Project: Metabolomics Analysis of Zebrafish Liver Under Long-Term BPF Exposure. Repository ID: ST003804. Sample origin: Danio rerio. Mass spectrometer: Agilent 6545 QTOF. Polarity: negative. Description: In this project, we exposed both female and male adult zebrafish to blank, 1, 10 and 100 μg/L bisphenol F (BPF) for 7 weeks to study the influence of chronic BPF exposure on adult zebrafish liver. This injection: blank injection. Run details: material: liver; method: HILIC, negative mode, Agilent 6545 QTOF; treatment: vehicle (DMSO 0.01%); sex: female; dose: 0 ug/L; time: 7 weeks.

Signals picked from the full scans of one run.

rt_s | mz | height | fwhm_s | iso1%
15 | 119.0 | 1.1e4 | 13 | -
27 | 119.0 | 1.1e4 | 12 | -
34 | 249.0 | 1.1e5 | 5 | 1
34 | 173.0 | 8.0e3 | 21 | -
34 | 84.0 | 3.5e3 | 3 | -
34 | 83.0 | 7.5e2 | 23 | -
35 | 232.9 | 1.6e3 | 22 | -
35 | 154.9 | 8.1e2 | 21 | -
35 | 292.9 | 7.9e2 | 20 | -
36 | 106.0 | 8.1e2 | 13 | -
37 | 143.1 | 5.2e2 | 11 | -
38 | 157.1 | 4.6e2 | 10 | -
40 | 398.9 | 7.0e2 | 18 | -
40 | 510.9 | 5.0e2 | 17 | -
41 | 473.8 | 1.2e3 | 18 | -
41 | 137.9 | 6.5e2 | 19 | -
41 | 370.9 | 5.1e2 | 18 | -
41 | 411.1 | 4.6e2 | 16 | -
42 | 380.9 | 5.3e2 | 17 | -
43 | 97.0 | 1.7e3 | 43 | -
43 | 171.0 | 7.0e2 | 21 | -
43 | 456.8 | 5.3e2 | 16 | -
44 | 258.9 | 1.0e3 | 21 | -
44 | 519.8 | 6.4e2 | 17 | -
45 | 104.0 | 2.6e3 | 24 | -
45 | 338.9 | 1.6e3 | 19 | -
45 | 476.8 | 1.3e3 | 18 | 27
46 | 336.9 | 1.2e4 | 18 | -
46 | 396.9 | 3.5e3 | 18 | 26
46 | 169.1 | 4.8e2 | 17 | -
47 | 518.9 | 1.5e3 | 18 | -
47 | 208.9 | 1.3e3 | 18 | -
47 | 439.9 | 6.0e2 | 19 | -
48 | 413.9 | 1.1e3 | 18 | -
48 | 395.9 | 7.9e2 | 18 | -
48 | 596.8 | 6.7e2 | 17 | -
48 | 79.0 | 4.6e2 | 71 | -
49 | 474.8 | 5.3e3 | 18 | 31
49 | 414.9 | 4.3e3 | 18 | 29
49 | 96.0 | 2.2e3 | 228 | -
49 | 440.9 | 1.2e3 | 19 | -
49 | 517.9 | 7.0e2 | 16 | -
49 | 578.8 | 4.8e2 | 16 | -
50 | 335.9 | 2.6e3 | 18 | -
50 | 135.9 | 1.5e3 | 20 | -
50 | 492.9 | 1.1e3 | 18 | -
54 | 865.5 | 5.4e4 | 5 | 42
54 | 683.3 | 3.5e3 | 5 | 36
54 | 283.3 | 2.5e3 | 23 | -
54 | 947.5 | 5.5e2 | 4 | -
55 | 509.3 | 3.8e4 | 5 | 22
55 | 499.2 | 7.3e3 | 5 | 24
55 | 513.2 | 4.8e3 | 5 | 29
55 | 507.3 | 8.1e2 | 5 | -
55 | 577.2 | 5.7e2 | 6 | -
55 | 921.5 | 5.1e2 | 4 | -
56 | 325.2 | 3.4e4 | 5 | 15
56 | 339.2 | 1.9e4 | 6 | 17
56 | 265.1 | 1.0e4 | 5 | 13
56 | 485.1 | 7.5e3 | 5 | 22
56 | 279.2 | 5.1e3 | 5 | 13
56 | 773.5 | 3.5e3 | 5 | 38
56 | 747.5 | 3.2e3 | 6 | 37
56 | 471.1 | 1.9e3 | 4 | -
56 | 309.2 | 1.5e3 | 4 | -
56 | 337.2 | 1.2e3 | 5 | -
56 | 495.2 | 1.2e3 | 5 | -
56 | 771.5 | 9.9e2 | 6 | 38
56 | 353.2 | 8.4e2 | 5 | -
56 | 745.5 | 5.6e2 | 4 | -
56 | 381.2 | 5.1e2 | 20 | -
56 | 525.3 | 4.6e2 | 4 | -
57 | 311.2 | 4.1e4 | 5 | 14
57 | 297.2 | 1.2e4 | 5 | 16
57 | 321.2 | 6.1e3 | 6 | 18
57 | 489.3 | 1.7e3 | 8 | 26
57 | 362.2 | 7.5e2 | 5 | -
57 | 115.1 | 7.5e2 | 42 | -
57 | 434.2 | 6.0e2 | 5 | -
58 | 284.3 | 1.6e4 | 4 | 9
58 | 473.3 | 3.4e3 | 5 | 25
58 | 605.4 | 2.4e3 | 6 | 41
58 | 719.5 | 8.1e2 | 5 | 50
58 | 591.4 | 5.4e2 | 5 | -
58 | 269.2 | 5.0e2 | 13 | -
59 | 883.5 | 4.9e4 | 6 | 35
59 | 327.2 | 4.6e4 | 6 | 17
59 | 881.5 | 2.9e4 | 6 | 37
59 | 281.2 | 2.5e4 | 7 | 14
59 | 885.5 | 1.8e4 | 6 | 32
59 | 834.5 | 1.3e4 | 7 | 40
59 | 806.5 | 5.6e3 | 7 | 44
59 | 301.2 | 5.1e3 | 7 | 19
59 | 879.5 | 2.2e3 | 6 | 53
59 | 909.5 | 2.0e3 | 7 | 49
59 | 303.2 | 1.6e3 | 6 | -
59 | 907.5 | 1.4e3 | 6 | 48
59 | 309.3 | 1.1e3 | 4 | -
59 | 905.5 | 8.6e2 | 5 | -
59 | 305.2 | 7.6e2 | 4 | -
59 | 833.5 | 6.4e2 | 8 | -
59 | 832.5 | 6.1e2 | 7 | -
59 | 307.2 | 6.0e2 | 8 | -
59 | 305.2 | 5.3e2 | 6 | -
59 | 355.3 | 5.2e2 | 5 | -
59 | 820.5 | 4.8e2 | 5 | -
59 | 871.5 | 4.8e2 | 7 | -
59 | 903.5 | 4.8e2 | 4 | -
59 | 337.3 | 4.7e2 | 6 | -
60 | 255.2 | 1.9e5 | 8 | 11
60 | 279.2 | 1.1e4 | 7 | 18
60 | 855.5 | 6.6e3 | 7 | 47
60 | 857.5 | 4.1e3 | 7 | 36
60 | 429.4 | 4.0e3 | 5 | 25
60 | 309.2 | 2.9e3 | 5 | 18
60 | 535.5 | 9.8e2 | 4 | -
60 | 536.5 | 8.2e2 | 4 | -
60 | 869.5 | 6.8e2 | 9 | 45
60 | 277.2 | 6.3e2 | 7 | -
61 | 143.1 | 5.2e2 | 17 | -
62 | 293.2 | 6.5e4 | 6 | 12
62 | 762.5 | 2.8e4 | 6 | 38
62 | 790.5 | 2.3e4 | 7 | 36
62 | 764.5 | 9.7e3 | 7 | 33
62 | 788.5 | 6.7e3 | 7 | 42
62 | 786.5 | 2.8e3 | 7 | 47
62 | 227.2 | 1.8e3 | 7 | -
62 | 746.5 | 1.2e3 | 8 | -
62 | 776.5 | 9.7e2 | 7 | 44
62 | 336.3 | 9.4e2 | 7 | -
62 | 297.2 | 7.5e2 | 7 | -
62 | 241.2 | 7.0e2 | 8 | -
62 | 236.1 | 6.4e2 | 6 | -
62 | 814.5 | 6.4e2 | 6 | -
62 | 205.2 | 5.5e2 | 5 | -
62 | 760.5 | 5.0e2 | 6 | -
63 | 736.5 | 2.5e3 | 7 | 45
63 | 199.2 | 1.1e3 | 6 | -
63 | 914.6 | 7.9e2 | 8 | 51
63 | 940.6 | 7.5e2 | 8 | 47
63 | 918.6 | 6.5e2 | 7 | 59
63 | 221.2 | 5.2e2 | 7 | -
64 | 866.6 | 2.4e5 | 7 | 46
64 | 892.6 | 2.6e4 | 7 | 38
64 | 894.6 | 1.8e4 | 7 | 36
64 | 850.6 | 1.2e4 | 7 | 39
64 | 890.6 | 1.1e4 | 7 | 42
64 | 848.6 | 3.3e3 | 8 | 37
64 | 864.5 | 3.1e3 | 8 | 50
64 | 515.3 | 3.0e3 | 8 | 28
64 | 880.6 | 1.8e3 | 7 | -
64 | 878.6 | 1.4e3 | 7 | -
64 | 876.6 | 1.4e3 | 7 | 48
64 | 912.5 | 1.3e3 | 8 | 59
64 | 938.6 | 1.2e3 | 7 | 53
64 | 920.6 | 9.4e2 | 8 | 43
64 | 897.6 | 7.3e2 | 7 | -
64 | 834.6 | 7.2e2 | 7 | 42
64 | 874.6 | 7.0e2 | 7 | 66
64 | 916.6 | 6.9e2 | 7 | -
64 | 888.5 | 6.7e2 | 9 | 45
64 | 716.5 | 6.7e2 | 7 | -
64 | 882.6 | 5.2e2 | 7 | -
64 | 832.6 | 4.6e2 | 6 | -
65 | 820.6 | 8.3e4 | 7 | 32
65 | 818.6 | 1.9e4 | 7 | 36
65 | 840.5 | 1.3e4 | 6 | 43
65 | 846.6 | 7.1e3 | 7 | 40
65 | 844.6 | 5.6e3 | 6 | 42
65 | 804.6 | 3.8e3 | 7 | 43
65 | 794.6 | 1.4e3 | 8 | 42
65 | 816.5 | 1.3e3 | 9 | 51
65 | 802.6 | 1.2e3 | 7 | 46
65 | 824.5 | 7.8e2 | 9 | 74
65 | 830.6 | 6.0e2 | 7 | -
65 | 185.2 | 5.7e2 | 5 | -
65 | 828.6 | 5.4e2 | 9 | -
65 | 826.6 | 5.3e2 | 6 | -
67 | 116.9 | 5.3e2 | 16 | -
68 | 171.1 | 3.9e3 | 8 | 10
69 | 157.1 | 1.5e4 | 6 | 8
71 | 763.6 | 2.8e3 | 7 | 42
72 | 143.1 | 1.8e3 | 8 | -
72 | 92.0 | 5.5e2 | 42 | -
73 | 531.3 | 1.7e5 | 6 | 20
73 | 113.0 | 3.2e3 | 5 | -
73 | 529.3 | 1.1e3 | 8 | -
73 | 69.0 | 4.9e2 | 4 | -
74 | 498.3 | 3.9e3 | 6 | 26
74 | 524.3 | 2.6e3 | 5 | 27
74 | 220.1 | 2.4e3 | 5 | -
74 | 173.0 | 1.3e3 | 9 | -
74 | 87.0 | 5.6e2 | 77 | -
75 | 582.3 | 9.7e3 | 5 | 20
75 | 584.4 | 7.6e3 | 4 | 22
75 | 628.3 | 5.2e3 | 5 | 34
75 | 480.3 | 4.6e3 | 4 | 14
75 | 214.0 | 2.1e3 | 7 | -
75 | 619.3 | 1.9e3 | 4 | -
75 | 185.0 | 1.5e3 | 5 | -
